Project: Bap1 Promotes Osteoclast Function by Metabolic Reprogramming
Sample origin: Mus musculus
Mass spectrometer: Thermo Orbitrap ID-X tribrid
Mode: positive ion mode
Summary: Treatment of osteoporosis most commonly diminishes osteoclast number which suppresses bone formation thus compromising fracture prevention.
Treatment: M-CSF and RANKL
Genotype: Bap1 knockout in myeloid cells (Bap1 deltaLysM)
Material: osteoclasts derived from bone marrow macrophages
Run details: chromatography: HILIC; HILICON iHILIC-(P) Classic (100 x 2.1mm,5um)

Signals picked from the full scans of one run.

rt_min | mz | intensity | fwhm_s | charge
6.40 | 118.086 | 1.1e5 | 11 | -
6.40 | 130.109 | 3.9e4 | 34 | -
6.40 | 184.081 | 3.2e4 | 14 | -
6.40 | 323.145 | 2.6e4 | 11 | -
6.40 | 228.196 | 2.5e4 | 23 | -
6.40 | 304.162 | 1.7e4 | 7 | -
6.40 | 182.191 | 1.3e4 | 11 | -
6.40 | 384.115 | 9.4e3 | 11 | -
6.40 | 136.076 | 9.2e3 | 25 | -
6.40 | 129.077 | 8.2e3 | 16 | -
6.40 | 195.138 | 7.4e3 | 22 | -
6.40 | 127.050 | 5.6e3 | 22 | -
6.43 | 120.066 | 2.7e4 | 18 | -
6.43 | 255.064 | 2.3e4 | 11 | -
6.43 | 101.060 | 2.2e4 | 11 | -
6.43 | 108.068 | 1.1e4 | 47 | -
6.46 | 540.099 | 5.4e4 | 7 | -
6.46 | 188.055 | 2.7e4 | 11 | -
6.46 | 115.123 | 2.4e4 | 82 | -
6.46 | 645.411 | 2.3e4 | 5 | -
6.46 | 425.044 | 2.0e4 | 13 | -
6.46 | 190.107 | 1.7e4 | 13 | -
6.46 | 121.101 | 8.0e3 | 20 | -
6.46 | 212.101 | 8.0e3 | 20 | -
6.46 | 116.037 | 6.6e3 | 44 | -
6.49 | 238.045 | 1.5e5 | 9 | -
6.49 | 98.984 | 1.3e5 | 13 | -
6.49 | 399.129 | 1.2e5 | 7 | -
6.49 | 91.029 | 8.2e4 | 76 | -
6.49 | 194.102 | 6.0e4 | 13 | -
6.49 | 227.187 | 5.4e4 | 13 | -
6.49 | 204.111 | 3.7e4 | 9 | -
6.49 | 395.161 | 3.7e4 | 14 | -
6.49 | 427.151 | 3.7e4 | 7 | -
6.49 | 351.097 | 3.6e4 | 7 | -
6.49 | 234.077 | 3.2e4 | 11 | -
6.49 | 130.061 | 3.1e4 | 9 | -
6.49 | 175.119 | 3.1e4 | 7 | -
6.49 | 235.913 | 3.1e4 | 77 | -
6.49 | 241.049 | 3.0e4 | 9 | -
6.49 | 951.156 | 2.7e4 | 5 | -
6.49 | 195.003 | 2.4e4 | 9 | -
6.49 | 122.081 | 2.4e4 | 186 | -
6.49 | 428.262 | 2.2e4 | 7 | -
6.49 | 263.054 | 1.9e4 | 13 | -
6.49 | 152.071 | 1.7e4 | 62 | -
6.49 | 951.044 | 1.7e4 | 7 | -
6.49 | 124.076 | 1.6e4 | 146 | -
6.49 | 111.067 | 1.6e4 | 27 | -
6.49 | 205.118 | 1.5e4 | 9 | -
6.49 | 302.064 | 1.3e4 | 18 | -
6.49 | 88.076 | 1.3e4 | 24 | -
6.49 | 148.087 | 1.2e4 | 20 | -
6.49 | 328.125 | 1.1e4 | 11 | -
6.49 | 108.056 | 1.1e4 | 16 | -
6.49 | 125.090 | 9.9e3 | 55 | -
6.49 | 192.088 | 9.7e3 | 43 | -
6.49 | 217.060 | 9.3e3 | 9 | -
6.49 | 680.480 | 7.5e3 | 14 | -
6.49 | 269.211 | 5.7e3 | 36 | -
6.52 | 99.055 | 4.6e4 | 105 | -
6.52 | 276.119 | 3.9e4 | 5 | -
6.52 | 361.183 | 3.5e4 | 5 | -
6.52 | 950.933 | 2.7e4 | 7 | -
6.52 | 320.037 | 2.5e4 | 7 | -
6.52 | 84.081 | 2.4e4 | 7 | -
6.52 | 298.097 | 2.1e4 | 18 | -
6.52 | 174.077 | 1.7e4 | 27 | -
6.52 | 172.116 | 1.4e4 | 23 | -
6.52 | 130.086 | 1.4e4 | 9 | -
6.52 | 216.069 | 1.3e4 | 7 | -
6.52 | 199.056 | 1.3e4 | 9 | -
6.52 | 158.081 | 1.2e4 | 29 | -
6.52 | 242.059 | 9.5e3 | 7 | -
6.52 | 546.203 | 7.3e3 | 18 | -
6.52 | 214.099 | 6.7e3 | 13 | -
6.52 | 386.254 | 6.3e3 | 34 | -
6.56 | 106.053 | 1.7e4 | 99 | -
6.56 | 597.725 | 1.7e4 | 13 | -
6.56 | 242.042 | 1.2e4 | 7 | -
6.56 | 252.108 | 1.2e4 | 11 | -
6.56 | 239.149 | 1.1e4 | 148 | -
6.56 | 112.076 | 1.0e4 | 34 | -
6.56 | 141.066 | 8.7e3 | 81 | -
6.59 | 207.124 | 3.0e4 | 58 | -
6.59 | 612.074 | 2.4e4 | 13 | -
6.59 | 126.055 | 2.1e4 | 25 | -
6.59 | 290.269 | 1.9e4 | 135 | -
6.59 | 144.066 | 1.4e4 | 31 | -
6.59 | 337.125 | 6.7e3 | 7 | -
6.62 | 227.114 | 1.0e5 | 9 | 1
6.62 | 389.113 | 3.6e4 | 13 | -
6.62 | 438.842 | 1.7e4 | 13 | -
6.62 | 331.111 | 9.5e3 | 5 | -
6.62 | 164.107 | 6.1e3 | 20 | -
6.62 | 353.921 | 5.7e3 | 11 | -
6.65 | 416.860 | 1.1e5 | 11 | 1
6.65 | 336.894 | 6.2e4 | 11 | -
6.65 | 433.887 | 2.5e4 | 9 | -
6.65 | 176.103 | 2.4e4 | 13 | -
6.65 | 116.011 | 2.1e4 | 7 | -
6.65 | 196.961 | 2.0e4 | 9 | -
6.65 | 159.076 | 1.9e4 | 11 | -
6.65 | 507.918 | 1.4e4 | 7 | -
6.65 | 414.884 | 1.4e4 | 11 | -
6.65 | 514.837 | 1.4e4 | 11 | -
6.65 | 531.864 | 1.2e4 | 9 | -
6.65 | 400.901 | 1.1e4 | 9 | -
6.65 | 534.636 | 8.6e3 | 9 | -
6.65 | 540.834 | 7.2e3 | 11 | -
6.65 | 203.007 | 7.1e3 | 13 | -
6.65 | 414.897 | 6.9e3 | 7 | -
6.65 | 362.156 | 5.6e3 | 7 | -
6.67 | 489.115 | 9.7e4 | 9 | 1
6.67 | 284.053 | 2.7e4 | 11 | -
6.67 | 768.122 | 2.7e4 | 11 | 1
6.67 | 235.092 | 9.6e3 | 13 | -
6.67 | 654.771 | 8.8e3 | 13 | -
6.67 | 239.031 | 7.9e3 | 7 | -
6.67 | 210.087 | 7.4e3 | 11 | -
6.67 | 182.190 | 3.4e3 | 7 | -
6.70 | 431.073 | 4.5e4 | 9 | -
6.70 | 560.079 | 1.9e4 | 9 | -
6.70 | 482.175 | 9.7e3 | 7 | -
6.70 | 168.066 | 7.8e3 | 29 | -
6.70 | 188.070 | 6.3e3 | 11 | -
6.70 | 209.154 | 4.2e3 | 11 | -
6.70 | 163.087 | 4.1e3 | 9 | -
6.73 | 706.066 | 1.2e5 | 9 | 1
6.73 | 308.064 | 1.5e4 | 7 | -
6.73 | 308.109 | 7.5e3 | 7 | -
6.73 | 358.876 | 6.4e3 | 14 | -
6.73 | 146.027 | 4.5e3 | 14 | -
6.73 | 344.228 | 4.4e3 | 33 | -
6.73 | 208.127 | 3.7e3 | 11 | -
6.77 | 146.980 | 1.6e5 | 20 | -
6.77 | 204.087 | 8.2e4 | 11 | -
6.77 | 625.115 | 8.1e4 | 9 | 1
6.77 | 91.029 | 7.6e4 | 41 | -
6.77 | 146.118 | 5.4e4 | 13 | -
6.77 | 630.071 | 2.5e4 | 7 | -
6.77 | 349.054 | 1.5e4 | 7 | -
6.77 | 137.046 | 1.1e4 | 16 | -
6.77 | 67.565 | 1.1e4 | 7 | -
6.77 | 237.911 | 8.6e3 | 24 | -
6.77 | 319.125 | 8.4e3 | 14 | -
6.77 | 338.342 | 6.8e3 | 65 | -
6.77 | 166.071 | 5.1e3 | 11 | -
6.80 | 221.077 | 4.7e4 | 11 | -
6.80 | 81.045 | 3.0e4 | 137 | -
6.80 | 336.140 | 2.2e4 | 11 | -
6.80 | 138.055 | 1.0e4 | 20 | -
6.80 | 87.044 | 8.1e3 | 26 | -
6.80 | 238.092 | 6.2e3 | 11 | -
6.80 | 139.112 | 4.4e3 | 16 | -
6.83 | 498.219 | 3.1e4 | 11 | -
6.83 | 749.108 | 2.8e4 | 7 | -
6.83 | 292.114 | 2.7e4 | 13 | -
6.83 | 353.062 | 2.3e4 | 7 | -
6.83 | 175.071 | 1.2e4 | 20 | -
6.83 | 167.082 | 8.1e3 | 142 | -
6.83 | 115.050 | 5.3e3 | 13 | -
6.86 | 164.008 | 5.5e4 | 13 | -
6.86 | 262.103 | 5.0e4 | 11 | -
6.86 | 344.076 | 4.2e4 | 9 | -
6.86 | 482.198 | 1.4e4 | 11 | -
6.86 | 202.109 | 1.1e4 | 18 | -
6.86 | 154.061 | 8.7e3 | 15 | -
6.86 | 153.066 | 7.1e3 | 26 | -
6.86 | 195.138 | 5.0e3 | 11 | -
6.89 | 227.187 | 1.4e5 | 16 | 1
6.89 | 335.074 | 1.3e5 | 9 | 1
6.89 | 124.087 | 1.0e5 | 24 | -
6.89 | 194.102 | 8.9e4 | 9 | -
6.89 | 130.050 | 7.9e4 | 18 | -
6.89 | 116.071 | 7.1e4 | 17 | -
6.89 | 292.103 | 5.4e4 | 9 | -
6.89 | 428.176 | 4.6e4 | 9 | -
6.89 | 424.065 | 4.2e4 | 9 | -
6.89 | 637.137 | 3.9e4 | 11 | -
6.89 | 68.351 | 3.8e4 | 9 | -
6.89 | 68.350 | 3.8e4 | 9 | -
6.89 | 749.282 | 3.3e4 | 11 | 1
6.89 | 897.192 | 2.5e4 | 6 | -
6.89 | 305.027 | 2.1e4 | 13 | -
6.89 | 296.116 | 1.9e4 | 11 | -
6.89 | 476.093 | 1.8e4 | 7 | -
6.89 | 133.063 | 1.6e4 | 22 | -
6.89 | 422.978 | 1.2e4 | 9 | -
6.89 | 315.203 | 1.1e4 | 9 | -
6.89 | 70.065 | 1.0e4 | 49 | -
6.89 | 854.151 | 9.5e3 | 11 | -
6.89 | 282.118 | 9.3e3 | 11 | -
6.89 | 87.092 | 8.5e3 | 15 | -
6.89 | 188.128 | 8.5e3 | 48 | -
6.89 | 102.129 | 8.0e3 | 17 | -
6.89 | 169.134 | 7.3e3 | 34 | -
6.89 | 109.101 | 6.4e3 | 42 | -
6.89 | 169.097 | 5.5e3 | 20 | -
6.89 | 241.155 | 5.3e3 | 15 | -
